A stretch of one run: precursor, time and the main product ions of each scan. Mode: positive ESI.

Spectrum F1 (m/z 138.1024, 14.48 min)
Mass	Intensity
97.0788	7
138.1026	100

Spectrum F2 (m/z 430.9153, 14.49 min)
Mass	Intensity
90.9776	10
152.0276	5
158.9348	5
158.9646	24
161.0170	4
161.1083	2
162.9967	2
165.1146	4
197.0774	6
198.9680	4
208.8939	3
216.9201	4
226.9519	100
227.9535	9
229.7872	4
230.9835	3
250.9544	3
294.9347	10
342.1041	4
342.9828	4
345.1971	4
362.9087	3
365.1732	4
428.3232	5
428.7344	2
429.1968	4
429.2779	5
429.3217	11

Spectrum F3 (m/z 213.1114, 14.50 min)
Mass	Intensity
130.0852	5
131.0911	5
142.0947	3
169.0492	5
174.0957	5
187.1003	4
197.1208	7
213.1127	100

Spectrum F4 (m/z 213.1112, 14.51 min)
Mass	Intensity
129.0411	5
130.0599	5
130.0837	11
137.1734	6
170.1910	5
172.0716	6
173.0939	4
182.0834	5
183.0679	4
213.1130	100

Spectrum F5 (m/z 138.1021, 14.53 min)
Mass	Intensity
80.9453	10
97.0763	10
110.0781	22
121.0749	6
126.9687	7
138.1003	100

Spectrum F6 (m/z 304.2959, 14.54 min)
Mass	Intensity
88.0380	6
90.9785	8
91.0533	9
92.0593	5
148.0761	6
162.0376	8
212.2368	35
220.1787	8
235.0225	5
244.1472	6
289.1376	5
304.2999	100

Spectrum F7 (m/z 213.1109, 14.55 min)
Mass	Intensity
102.0898	7
120.0628	5
130.0856	41
157.9822	7
195.0907	6
196.0935	5
196.1356	5
197.1064	8
213.1122	100

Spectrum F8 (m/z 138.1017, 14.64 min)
Mass	Intensity
97.0808	6
110.0729	4
119.9532	5
122.0837	6
135.1709	7
138.1006	100

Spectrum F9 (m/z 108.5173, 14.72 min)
Mass	Intensity
74.9372	19
89.0076	27
95.0122	26
96.9988	34
97.9493	36
98.0150	100
99.9625	13
100.0131	12
106.0151	20

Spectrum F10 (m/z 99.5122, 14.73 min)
Mass	Intensity
74.9377	3
79.0005	6
84.9947	3
88.0039	34
88.0387	3
89.0039	7
91.0133	4
92.9463	2
96.0078	6
97.0086	100
98.0049	15

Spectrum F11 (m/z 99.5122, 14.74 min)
Mass	Intensity
78.9986	2
87.0034	17
88.0045	27
88.0775	2
89.0044	6
92.9226	3
92.9456	2
96.0106	6
97.0096	100
98.0065	15

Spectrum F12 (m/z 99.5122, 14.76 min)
Mass	Intensity
74.9372	2
78.9999	6
79.0176	3
82.0647	3
86.9028	4
87.0027	13
87.9019	4
87.9481	3
88.0043	13
89.0043	8
92.9487	3
96.0113	11
96.9782	3
97.0092	100
97.0330	5
97.1213	2
98.0116	2

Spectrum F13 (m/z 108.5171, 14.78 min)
Mass	Intensity
78.0125	5
84.9585	6
86.0054	14
87.0048	22
88.0007	7
90.9021	4
94.9534	4
96.0085	13
97.0097	23
97.9456	5
98.0136	100
98.9504	5
104.0167	6
104.9868	5
106.0156	17

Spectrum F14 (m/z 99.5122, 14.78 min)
Mass	Intensity
87.0027	4
88.0044	31
89.0016	5
92.9475	7
97.0093	100
98.0071	12

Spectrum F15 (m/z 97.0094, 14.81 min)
Mass	Intensity
74.9513	8
76.0023	26
79.9943	21
86.0052	38
86.9858	22
87.0065	100
87.0570	47
88.0038	17
90.9478	21
94.0157	47
95.0105	83
97.0123	61

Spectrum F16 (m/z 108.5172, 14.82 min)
Mass	Intensity
77.0004	4
77.9979	7
78.0133	9
86.0071	44
87.0040	100
89.0016	5
90.9455	5
95.0111	29
96.0096	72
97.0110	27
97.9517	4
98.0133	89
99.0116	6
99.9476	5
100.0096	8
104.0165	8
105.0111	4
106.0126	8

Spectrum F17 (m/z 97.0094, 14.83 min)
Mass	Intensity
77.0053	10
78.0003	14
85.0053	6
86.0077	23
87.0040	100
89.0972	9
90.0020	8
90.9371	4
94.0107	7
95.0105	25
97.0080	6

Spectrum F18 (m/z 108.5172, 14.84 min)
Mass	Intensity
77.0018	3
77.9993	5
78.0124	4
86.0059	41
87.0042	100
90.9453	3
95.0119	14
96.0099	52
98.0150	8
99.0126	3
99.9485	4
105.0108	5

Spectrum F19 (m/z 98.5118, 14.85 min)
Mass	Intensity
77.9993	7
86.0063	4
87.0041	100
88.0052	3
90.9476	4
95.0107	7
96.0088	74
97.0088	9

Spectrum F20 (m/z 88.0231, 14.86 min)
Mass	Intensity
77.0027	15
77.9996	18
78.9980	4
82.9970	3
85.8731	3
85.9194	5
86.0059	100

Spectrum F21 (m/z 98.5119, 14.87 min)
Mass	Intensity
77.9998	4
86.0065	6
87.0041	100
90.9479	5
95.0091	9
96.0092	87
97.0106	7

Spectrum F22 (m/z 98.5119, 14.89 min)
Mass	Intensity
77.9990	6
86.0066	8
87.0042	100
90.9475	4
95.0115	5
96.0091	95
97.0090	3

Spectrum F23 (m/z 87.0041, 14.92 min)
Mass	Intensity
77.9985	11
79.3585	5
87.0040	100

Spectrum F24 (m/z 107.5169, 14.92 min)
Mass	Intensity
79.0226	16
86.0046	100
95.0127	43
96.0112	33
96.9934	14
97.9854	14
98.0115	22
98.9492	10
98.9903	10
100.0080	15
100.0652	9
105.0000	14

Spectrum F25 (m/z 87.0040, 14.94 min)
Mass	Intensity
77.9996	13
87.0038	100

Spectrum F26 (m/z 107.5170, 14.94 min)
Mass	Intensity
76.9992	26
78.0152	21
79.0215	21
86.0062	100
87.0016	24
89.9627	21
94.9932	14
95.0098	41
95.9879	10
96.0083	26
96.1341	11
96.9873	11
97.9561	22
100.9402	14
104.9999	24
105.9907	10

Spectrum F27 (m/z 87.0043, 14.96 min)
Mass	Intensity
74.9387	1
77.0041	2
77.9995	4
82.0058	1
84.9597	9
87.0043	100

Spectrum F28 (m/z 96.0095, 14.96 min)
Mass	Intensity
77.0028	4
77.9993	10
81.9369	2
86.0075	32
87.0045	100
88.9503	4
90.9479	21
96.0092	57

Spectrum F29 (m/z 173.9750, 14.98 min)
Mass	Intensity
84.9583	69
90.9030	23
90.9513	38
98.9745	13
102.9621	14
107.9520	12
111.9809	31
112.9891	12
113.9394	24
113.9612	27
117.0258	12
117.9806	18
123.0227	14
123.9724	12
129.9927	28
130.9944	12
131.9303	26
131.9498	18
131.9687	12
132.9582	100
137.9640	17
138.9629	12
141.9551	51
143.9715	27
143.9973	19
148.9667	12
149.9601	23
149.9835	20
150.0138	45
150.9679	61
151.9798	14
153.9569	16
155.9727	69
158.9574	27
159.9665	39
166.9713	12

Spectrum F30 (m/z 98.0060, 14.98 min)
Mass	Intensity
77.9994	9
86.0061	4
87.0044	100
88.0052	3
90.9479	10
96.0094	52

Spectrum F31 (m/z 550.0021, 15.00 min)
Mass	Intensity
74.9328	5
114.9574	4
115.9591	20
116.9594	4
133.9695	17
183.1523	3
184.9524	5
248.8990	3
336.8041	3
342.9182	3
376.0009	3
378.3185	3
433.9489	3
453.9485	7
482.7277	3
513.2869	3
517.9761	4
518.4885	3
525.9885	14
526.4990	4
526.9924	100
527.4929	18
527.9980	9
529.2220	5
530.1255	3
537.5054	4
538.0071	6
538.5012	97
538.9232	4
539.0004	32
539.1802	3
539.5099	9
540.0020	3
540.4930	9
542.7668	3
547.5197	3

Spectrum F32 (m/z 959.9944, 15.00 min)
Mass	Intensity
230.0808	42
262.8583	75
271.9109	58
284.1512	48
284.9214	42
289.2314	60
324.8625	46
342.8862	100
356.8187	42
373.9896	48
384.9200	44
409.9369	75
463.2777	65
493.7459	44
509.7202	56
511.7142	44
573.7966	85
717.5079	65
758.5104	54
791.4285	54
794.5649	44
801.9517	44
810.1427	63
881.5322	46
884.4143	44
885.5707	50
886.4935	52
907.5391	73
917.8843	46
918.7424	50
921.9935	85
922.7024	44
935.6929	46
939.0480	71
957.8928	50
957.9781	77

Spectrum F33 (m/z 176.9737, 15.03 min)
Mass	Intensity
79.0209	11
80.0250	6
84.9619	10
88.9539	6
90.9488	12
98.9720	6
106.9945	10
108.9588	6
114.9726	25
115.0508	7
115.9804	10
116.9412	6
118.9513	6
119.0518	7
119.9287	6
125.0139	15
128.0194	6
128.9530	12
131.9779	8
132.9579	10
133.9662	18
134.9353	9
134.9577	100
135.9518	9
138.9956	9
141.9599	8
145.9954	7
146.9644	16
148.9618	7
150.9540	32
150.9748	15
152.9688	87
153.9570	19
159.9720	32
160.9700	10
168.9639	18

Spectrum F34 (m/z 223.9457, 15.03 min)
Mass	Intensity
79.0234	6
84.9596	5
97.9708	10
102.9142	6
113.9637	14
115.9763	9
116.9727	15
117.9804	5
118.9655	5
124.1122	4
132.9654	5
134.9548	5
134.9843	7
135.0454	5
136.9505	4
139.9640	12
141.9586	48
143.9592	5
144.0671	5
149.0650	5
154.9667	6
155.9761	6
157.9714	5
159.9474	5
159.9713	100
160.9744	8
161.9462	6
161.9676	13
162.9789	10
168.9834	6
180.9867	7
182.9583	5
182.9830	16
199.0006	8
203.0705	5
222.1225	10

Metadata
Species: Mus musculus
Acquired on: maXis
Health: autism spectrum disorder model
Dataset: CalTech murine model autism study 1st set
